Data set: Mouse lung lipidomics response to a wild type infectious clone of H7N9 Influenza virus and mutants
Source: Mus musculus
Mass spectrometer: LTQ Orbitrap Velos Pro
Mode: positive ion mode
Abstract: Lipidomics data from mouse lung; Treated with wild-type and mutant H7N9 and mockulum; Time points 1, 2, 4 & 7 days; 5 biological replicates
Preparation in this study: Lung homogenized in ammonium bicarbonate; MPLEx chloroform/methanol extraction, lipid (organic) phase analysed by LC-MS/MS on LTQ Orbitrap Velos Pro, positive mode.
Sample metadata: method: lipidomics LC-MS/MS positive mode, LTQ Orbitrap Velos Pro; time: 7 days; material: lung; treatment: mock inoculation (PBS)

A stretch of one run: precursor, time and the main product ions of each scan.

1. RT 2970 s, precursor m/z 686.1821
[149.0446: 9; 207.0320: 4; 209.0114: 6; 223.0635: 73; 225.0429: 74; 227.0220: 5; 266.9988: 10; 268.9786: 4; 281.0513: 78; 283.0284: 4; 285.0097: 65; 299.0620: 100; 341.0176: 15; 355.0700: 78; 359.0290: 29; 429.0905: 7]

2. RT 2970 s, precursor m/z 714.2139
[95.0850: 6; 146.8795: 6; 184.0722: 15; 186.9247: 7; 204.8674: 7; 223.0637: 23; 272.7174: 6; 281.0522: 14; 285.0097: 17; 299.0613: 25; 355.0697: 100; 359.0267: 10; 429.0884: 13; 436.0826: 6; 491.5440: 6; 502.0694: 7; 504.4497: 6; 573.4882: 54]

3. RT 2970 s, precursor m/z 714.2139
[266.9959: 4; 280.9437: 4; 355.0367: 100; 371.0741: 92; 373.1273: 5; 429.0630: 14; 445.2063: 5; 446.9684: 5; 573.5891: 46; 655.5583: 4]

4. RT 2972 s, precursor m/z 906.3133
[341.0035: 43; 355.1455: 63; 429.1213: 100; 502.5132: 28; 601.7198: 56; 655.4590: 20; 721.5975: 22; 725.6541: 19; 797.7758: 20; 819.6154: 44; 820.6775: 27; 846.5378: 24; 847.6678: 29; 861.5537: 39; 870.4467: 20; 887.7681: 39; 888.6777: 97; 889.6970: 27]

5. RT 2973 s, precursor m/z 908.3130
[287.0701: 17; 355.0478: 21; 371.1432: 16; 399.0815: 18; 429.0791: 32; 430.0365: 21; 431.0668: 22; 445.3388: 16; 603.5730: 100; 617.5917: 15; 713.2188: 15; 725.6655: 14; 761.5912: 16; 832.6064: 17; 850.5470: 17; 889.7996: 20; 890.8024: 17; 892.0243: 14]

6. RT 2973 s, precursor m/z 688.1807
[223.0633: 97; 224.0633: 26; 225.0434: 83; 227.0392: 32; 281.0511: 78; 282.0517: 30; 283.0490: 40; 285.0095: 62; 286.0095: 26; 287.0062: 32; 299.0619: 100; 300.0618: 35; 301.0594: 58; 355.0694: 71; 356.0698: 32; 357.0674: 76; 359.0284: 19; 361.0269: 21]

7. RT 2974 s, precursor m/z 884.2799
[283.0284: 26; 355.0467: 19; 356.1916: 24; 357.1599: 65; 358.0777: 62; 359.1212: 44; 373.0273: 23; 374.1268: 15; 375.2078: 16; 431.1383: 17; 433.1637: 26; 448.1630: 20; 449.1490: 19; 506.1397: 16; 507.2617: 19; 796.6599: 13; 820.1167: 17; 821.1628: 100]

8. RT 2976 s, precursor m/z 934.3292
[287.0023: 23; 288.7703: 6; 579.5492: 6; 619.6201: 8; 628.9911: 21; 629.6682: 100; 650.4685: 6; 660.7091: 11; 670.7508: 11; 674.6568: 26; 691.4167: 7; 720.5673: 7; 761.3962: 14; 787.5406: 21; 847.6227: 8; 872.5919: 7; 876.4810: 9; 916.4143: 19]

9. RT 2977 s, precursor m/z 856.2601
[184.0708: 1; 359.1446: 1; 769.5717: 2; 821.1166: 4; 856.2729: 100]

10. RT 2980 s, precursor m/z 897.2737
[266.9583: 27; 355.1372: 63; 372.0886: 49; 445.1916: 57; 615.5027: 26; 637.4531: 55; 653.6959: 91; 756.7178: 42; 767.4633: 27; 802.2740: 32; 810.5579: 29; 836.8872: 54; 838.7072: 47; 862.5317: 41; 865.5122: 71; 878.7283: 63; 879.5326: 100; 880.9902: 91]

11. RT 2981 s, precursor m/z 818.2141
[184.0030: 97; 222.0464: 12; 516.3696: 12; 519.3566: 13; 632.7458: 24; 633.6583: 100; 676.8844: 11; 677.6947: 13; 717.6228: 25; 757.6982: 22; 758.5747: 28; 759.6064: 60; 773.2821: 14; 781.7089: 17; 782.8264: 11; 799.6991: 44; 800.7252: 72; 801.6028: 11]

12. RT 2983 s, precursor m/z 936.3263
[610.3796: 12; 630.6315: 14; 651.2484: 13; 654.6790: 38; 675.6291: 34; 676.6636: 72; 726.5585: 19; 751.7009: 15; 804.8804: 18; 876.5098: 100; 877.5621: 22; 878.6741: 15; 890.9307: 19; 892.1727: 13; 906.1267: 39; 907.2238: 13; 918.1635: 73; 918.9764: 41]

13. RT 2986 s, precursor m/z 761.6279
[183.9903: 100; 184.9898: 14; 282.0726: 5; 283.0371: 4; 505.2392: 5; 506.2349: 5; 523.4185: 4; 576.4762: 10; 620.5055: 35; 621.5416: 5; 702.4963: 13; 703.5254: 5; 718.4911: 31; 725.5957: 7; 726.6438: 4; 742.8800: 7; 743.5885: 23; 744.4741: 7]

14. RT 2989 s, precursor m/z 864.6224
[120.9659: 4; 124.9989: 4; 184.0732: 100; 222.0135: 14; 237.9890: 11; 665.5118: 20]

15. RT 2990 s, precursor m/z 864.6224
[184.0722: 17; 237.9374: 22; 355.0297: 24; 371.0830: 9; 560.3414: 13; 580.3523: 15; 623.7763: 17; 665.6257: 56; 679.6097: 55; 763.5590: 41; 779.7030: 13; 804.5851: 19; 805.5524: 30; 806.6107: 51; 828.5616: 12; 832.6893: 17; 846.5344: 100; 847.5066: 16]

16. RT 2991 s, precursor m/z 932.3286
[235.0966: 12; 287.0326: 100; 501.6652: 12; 558.5139: 12; 580.4492: 11; 627.6350: 50; 644.6305: 14; 668.6055: 11; 731.7993: 11; 742.7980: 14; 756.7156: 11; 776.7753: 14; 847.4988: 10; 872.7965: 10; 874.6393: 17; 876.5642: 17; 900.6050: 20; 914.5815: 72]

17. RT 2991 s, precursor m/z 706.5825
[184.0733: 100; 185.0771: 19; 186.0778: 16]

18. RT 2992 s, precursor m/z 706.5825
[184.0313: 100; 185.0348: 38; 186.0290: 30; 187.0031: 4; 688.6216: 20]

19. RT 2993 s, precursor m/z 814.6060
[184.0739: 9; 544.4099: 6; 627.6517: 9; 628.5911: 15; 629.6178: 100; 673.5504: 34; 755.6248: 6; 756.7032: 34; 796.6945: 12]

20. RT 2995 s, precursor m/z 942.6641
[334.0931: 10; 538.3745: 10; 556.4410: 14; 642.3873: 12; 682.0841: 11; 682.7372: 31; 771.4968: 11; 780.7106: 9; 797.6865: 12; 843.6366: 11; 861.6852: 9; 882.9818: 20; 883.8036: 10; 906.7275: 16; 912.3120: 10; 924.7482: 100; 925.6979: 19; 934.4675: 11]

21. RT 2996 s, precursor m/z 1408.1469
[686.6692: 4; 703.6115: 57; 704.6320: 100; 705.6210: 55; 718.6530: 6; 886.7205: 29; 887.7000: 70; 888.6987: 57]

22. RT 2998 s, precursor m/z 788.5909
[184.0492: 35; 581.1883: 4; 603.5880: 100; 604.6438: 3; 647.5796: 87; 728.9109: 3; 729.6871: 9; 730.6074: 8; 745.5762: 4; 753.8456: 4; 769.8147: 7; 770.7397: 18]

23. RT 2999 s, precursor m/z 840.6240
[184.0239: 19; 653.6893: 3; 654.7508: 5; 655.6428: 100; 781.5818: 7; 782.6489: 27; 822.7937: 9; 823.5958: 4]

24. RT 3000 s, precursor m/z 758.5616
[184.0186: 100; 184.9961: 15; 185.9848: 6; 281.0156: 8; 429.1817: 4; 503.0331: 8; 698.5270: 7; 699.5403: 11; 740.6438: 5]

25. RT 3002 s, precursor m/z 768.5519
[184.0086: 100; 627.5688: 12; 709.5925: 8; 725.5503: 5; 750.6145: 11]

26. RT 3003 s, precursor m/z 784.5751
[184.0182: 100; 184.9885: 24; 186.0185: 9; 599.5808: 5; 643.5498: 4; 724.7241: 4; 725.6014: 9; 726.6029: 21; 765.6357: 3; 766.6899: 12]

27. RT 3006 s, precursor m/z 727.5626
[146.9821: 22; 504.5057: 4; 542.4914: 13; 543.4954: 31; 544.4979: 100; 667.4882: 6; 668.4900: 29]

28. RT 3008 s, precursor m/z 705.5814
[124.9999: 3; 184.0734: 100; 185.0771: 26; 186.0778: 11]

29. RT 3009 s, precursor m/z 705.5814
[184.0082: 100; 185.0044: 30; 186.0011: 14; 687.5887: 17]

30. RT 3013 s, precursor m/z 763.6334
[183.9396: 43; 185.0483: 9; 525.2843: 4; 577.5265: 6; 578.5007: 63; 621.6434: 11; 622.5073: 100; 623.5083: 4; 682.6661: 4; 703.6176: 7; 704.5867: 9; 705.6050: 6; 718.6981: 5; 720.5112: 14; 727.6095: 5; 733.7855: 7; 745.6025: 34; 746.6248: 5]

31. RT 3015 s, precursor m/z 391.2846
[71.1056: 12; 113.0734: 33; 148.9508: 100; 166.9957: 21; 261.0096: 25; 279.1043: 92; 373.3528: 11]

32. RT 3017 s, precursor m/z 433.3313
[98.9844: 100; 149.0235: 46; 208.9534: 13; 210.9501: 15; 415.3413: 4]

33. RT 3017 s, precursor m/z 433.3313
[85.1058: 36; 99.1309: 21; 127.0179: 64; 141.0611: 78; 148.9259: 24; 274.1745: 7; 275.0828: 95; 289.1232: 100; 293.1319: 32; 307.1075: 25; 318.9430: 7; 320.8625: 55; 322.8871: 42; 345.1545: 7; 388.2598: 7; 414.3711: 8; 415.2994: 35; 416.3316: 7]

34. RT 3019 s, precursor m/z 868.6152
[258.0068: 41; 564.1841: 21; 611.5883: 39; 627.5120: 12; 628.4316: 9; 653.7064: 11; 683.6925: 100; 701.5623: 12; 725.6143: 32; 767.5499: 13; 787.7981: 11; 805.1086: 12; 808.8800: 9; 809.6796: 31; 810.8359: 9; 832.5195: 11; 836.6194: 9; 850.6438: 34]

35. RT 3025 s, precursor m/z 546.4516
[123.0878: 7; 277.3340: 4; 335.3760: 5; 441.3050: 8; 447.3018: 100; 459.3188: 7; 465.2296: 10; 483.4085: 28; 486.4437: 5; 487.3141: 7; 488.3552: 10; 500.7006: 7; 501.4355: 17; 510.5330: 4; 511.3805: 7; 528.4684: 87; 529.4416: 71; 530.3120: 5]

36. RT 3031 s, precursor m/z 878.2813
[267.0284: 11; 280.9774: 22; 297.1429: 5; 340.9608: 13; 355.0584: 100; 371.0768: 31; 429.0763: 27; 445.0777: 29; 503.0845: 29; 519.1192: 8; 577.0336: 18; 593.2397: 6; 623.5897: 8; 791.6136: 8; 814.5139: 14; 815.2476: 52; 819.6306: 9; 860.6860: 7]

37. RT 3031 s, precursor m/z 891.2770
[607.2235: 33; 624.6492: 29; 625.5640: 22; 681.8362: 19; 706.6794: 25; 725.7068: 19; 728.7389: 22; 779.7175: 22; 801.6023: 27; 802.7676: 29; 803.8041: 22; 805.6562: 29; 827.8987: 30; 832.6531: 57; 833.4835: 20; 872.8273: 66; 873.6696: 100; 874.8130: 26]

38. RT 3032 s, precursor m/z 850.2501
[267.0803: 5; 281.0775: 14; 297.0241: 4; 341.0876: 5; 355.0664: 62; 371.0642: 21; 389.0746: 5; 429.1082: 23; 445.1525: 21; 503.1142: 16; 519.1989: 10; 577.1449: 13; 790.2866: 3; 791.5070: 3; 813.7911: 4; 815.1390: 100; 831.8075: 3; 832.6824: 6]

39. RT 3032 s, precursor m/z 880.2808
[281.2440: 46; 283.1295: 25; 342.0562: 21; 355.1808: 75; 356.1969: 68; 357.0799: 67; 371.1794: 42; 429.1430: 38; 431.1379: 18; 445.2426: 25; 447.2519: 24; 503.2281: 22; 505.2080: 36; 793.5822: 100; 815.9447: 33; 817.4174: 73; 820.6663: 20; 862.6915: 26]

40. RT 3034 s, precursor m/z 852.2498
[280.9435: 8; 355.0538: 31; 356.1510: 13; 357.1233: 27; 371.1050: 7; 372.0629: 7; 373.1223: 7; 431.0578: 12; 445.1072: 9; 446.1656: 9; 447.0924: 8; 505.1876: 14; 521.3103: 9; 579.2014: 14; 793.6005: 10; 816.1599: 12; 817.2709: 100; 834.5430: 11]

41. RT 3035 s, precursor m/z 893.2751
[630.6503: 67; 633.7651: 67; 638.1417: 46; 708.6127: 42; 728.3479: 92; 752.5043: 100; 753.6705: 55; 757.6422: 43; 806.0652: 69; 808.5435: 50; 829.8252: 74; 830.6215: 40; 833.0994: 63; 833.7512: 43; 835.6017: 77; 860.6882: 47; 874.8108: 88; 875.7289: 88]

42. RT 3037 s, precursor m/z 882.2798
[184.0509: 18; 283.0153: 17; 355.1245: 29; 356.0495: 28; 357.0279: 43; 358.0717: 22; 359.0424: 16; 373.1297: 20; 506.2381: 17; 577.5638: 20; 579.2437: 18; 638.7246: 25; 794.6223: 67; 795.5739: 100; 819.2097: 68; 824.7972: 16; 863.7278: 16; 864.6381: 22]

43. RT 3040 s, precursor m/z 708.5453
[184.0735: 100; 185.0771: 26; 186.0778: 12]

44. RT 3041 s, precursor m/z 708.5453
[184.0131: 100; 184.9999: 30; 185.9825: 12]

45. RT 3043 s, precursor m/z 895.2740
[282.9705: 34; 607.5651: 32; 613.5237: 62; 635.6770: 62; 710.5447: 51; 723.3000: 33; 725.6384: 42; 728.7762: 43; 729.7327: 45; 808.6573: 40; 810.7031: 100; 835.7023: 74; 836.6721: 82; 837.5839: 39; 851.9075: 40; 858.7710: 45; 876.8895: 70; 877.7831: 63]

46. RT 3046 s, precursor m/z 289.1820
[97.1203: 6; 106.0960: 13; 107.0835: 7; 114.0512: 6; 127.1382: 5; 171.2132: 10; 205.2000: 5; 215.0168: 10; 226.1454: 6; 229.0069: 21; 231.0536: 9; 235.0250: 9; 243.1737: 16; 245.1686: 10; 247.0154: 12; 253.2138: 14; 271.2131: 100; 272.1820: 24]

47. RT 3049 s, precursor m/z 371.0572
[129.0185: 15; 147.1036: 13; 195.0392: 25; 241.1262: 15; 259.1906: 48; 295.1193: 11; 311.0040: 8; 325.2742: 3; 328.9916: 100; 353.0826: 31; 355.0930: 70]

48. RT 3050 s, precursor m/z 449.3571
[85.0929: 34; 99.0702: 20; 141.0717: 79; 142.0553: 59; 143.0443: 17; 148.9758: 10; 289.1295: 44; 290.0879: 96; 291.1641: 100; 307.2228: 7; 308.0964: 30; 309.1521: 34; 389.2227: 9; 391.2621: 11; 404.1873: 16; 430.2207: 10; 431.3379: 38; 432.7680: 23]

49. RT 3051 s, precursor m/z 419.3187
[127.0794: 61; 141.1143: 5; 149.0585: 12; 261.0853: 9; 275.0652: 100; 275.9482: 3; 289.1289: 8; 293.1245: 33; 307.1971: 4; 356.4157: 4; 363.3173: 3; 374.3085: 3; 377.2026: 4; 401.3397: 12]

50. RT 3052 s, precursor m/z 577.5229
[123.1392: 6; 135.0722: 7; 137.1226: 6; 149.1341: 6; 163.1460: 7; 165.1517: 5; 221.1667: 8; 237.2153: 8; 239.1576: 42; 247.2536: 12; 265.2136: 100; 321.2566: 19; 503.5105: 13; 519.3763: 6; 521.4434: 6; 532.4428: 5; 559.5942: 44; 560.5886: 11]

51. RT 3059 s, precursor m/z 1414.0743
[706.6122: 67; 707.6029: 100; 708.5823: 59; 720.6074: 8; 721.6821: 15; 722.6151: 10; 890.7220: 6; 891.6582: 6; 1355.1904: 5]

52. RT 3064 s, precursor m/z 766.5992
[184.0047: 59; 496.4404: 6; 583.5215: 8; 623.6989: 3; 624.5455: 4; 625.5563: 49; 661.4624: 15; 703.6888: 6; 707.4620: 31; 708.5820: 15; 721.4755: 100; 728.6276: 5; 748.6061: 13; 749.6768: 5; 766.5989: 10]

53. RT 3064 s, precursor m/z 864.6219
[137.0920: 5; 146.9819: 33; 184.0735: 100; 232.1562: 5; 237.0657: 5; 257.0328: 5; 283.9983: 16; 402.8017: 5; 443.9690: 6; 520.1541: 5; 523.4706: 19; 545.4530: 30; 605.0278: 7; 625.6761: 5; 669.4458: 17; 856.7766: 5]

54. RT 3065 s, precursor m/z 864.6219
[355.1111: 4; 480.3908: 4; 562.9609: 8; 653.2518: 6; 679.6692: 46; 681.5446: 5; 706.6827: 5; 728.5819: 100; 777.5032: 6; 783.8374: 8; 801.1436: 9; 801.8416: 4; 805.0497: 6; 805.7947: 15; 806.7051: 35; 820.7239: 4; 846.6697: 24; 847.5580: 7]

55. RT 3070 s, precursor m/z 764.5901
[184.0028: 16; 579.6770: 6; 623.5599: 100; 706.6383: 56; 719.5747: 4; 746.6179: 6]

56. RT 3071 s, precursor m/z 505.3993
[281.0891: 29; 282.0282: 15; 283.0479: 27; 299.0491: 9; 341.0790: 9; 393.4763: 12; 401.1921: 10; 405.2335: 11; 417.1870: 26; 440.3093: 11; 442.2969: 13; 445.4047: 22; 460.2911: 94; 469.4977: 14; 487.3703: 100; 488.2809: 26; 489.0840: 43; 496.9856: 31]

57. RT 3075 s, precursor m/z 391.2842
[71.0959: 12; 113.0728: 36; 148.9407: 100; 166.9627: 21; 261.0596: 20; 279.1042: 86; 279.7361: 4; 373.1835: 7]

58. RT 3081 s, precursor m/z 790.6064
[183.9968: 10; 605.5916: 100; 649.5236: 81; 650.1437: 3; 731.6199: 3; 732.6212: 29; 772.5944: 7]

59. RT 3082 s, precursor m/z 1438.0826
[706.5485: 86; 720.5972: 12; 732.5692: 100; 746.6128: 14; 889.7113: 5; 915.6409: 5; 1379.0631: 6]

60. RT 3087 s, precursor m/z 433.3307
[85.0874: 27; 99.0901: 16; 127.0465: 51; 141.0659: 51; 149.0739: 18; 208.9416: 5; 210.9742: 5; 275.0619: 94; 289.0730: 100; 293.0829: 27; 307.1813: 27; 318.9177: 7; 320.8914: 49; 321.9222: 4; 322.8996: 39; 370.2974: 5; 415.3173: 12; 416.3426: 4]
